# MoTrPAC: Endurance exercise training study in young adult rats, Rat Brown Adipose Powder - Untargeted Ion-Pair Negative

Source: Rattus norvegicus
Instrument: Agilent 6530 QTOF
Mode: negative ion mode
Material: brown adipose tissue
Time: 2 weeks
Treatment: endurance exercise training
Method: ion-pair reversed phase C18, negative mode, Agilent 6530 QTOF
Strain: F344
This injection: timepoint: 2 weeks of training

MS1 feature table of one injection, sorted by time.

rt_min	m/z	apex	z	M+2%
7.16	787.116	2.7e3	-	-
7.18	832.099	2.9e3	1	-
7.18	984.158	2.3e3	-	-
7.19	99.311	2.6e3	-	-
7.21	60.268	3.5e3	-	-
7.21	408.012	3.4e3	-	-
7.21	60.215	3.1e3	-	-
7.21	60.163	2.5e3	-	-
7.21	60.320	2.5e3	-	-
7.21	69.230	2.2e3	-	-
7.23	559.028	3.3e3	-	-
7.23	356.059	2.7e3	-	-
7.23	681.076	2.4e3	-	-
7.23	963.154	2.3e3	-	-
7.23	61.373	2.2e3	-	-
7.24	1012.631	8.0e3	2	-
7.24	620.052	2.4e3	-	-
7.26	698.078	8.4e3	1	-
7.26	1015.638	8.1e3	2	-
7.26	576.031	8.1e3	-	-
7.26	638.024	7.0e3	1	-
7.26	954.613	5.4e3	2	-
7.26	578.027	4.3e3	-	-
7.26	1064.626	3.8e3	2	-
7.26	603.050	3.8e3	-	-
7.26	673.093	3.8e3	2	-
7.26	1023.621	3.5e3	2	-
7.26	418.970	3.2e3	-	-
7.26	766.086	2.5e3	-	-
7.26	655.994	2.2e3	-	-
7.26	730.084	2.2e3	-	-
7.28	782.060	9.2e3	-	-
7.28	726.042	5.0e3	1	-
7.28	722.060	4.1e3	1	-
7.28	270.933	3.2e3	-	-
7.28	856.095	3.2e3	1	-
7.28	820.090	2.9e3	1	-
7.28	793.171	2.8e3	-	-
7.28	962.596	2.6e3	2	-
7.28	196.029	2.5e3	-	-
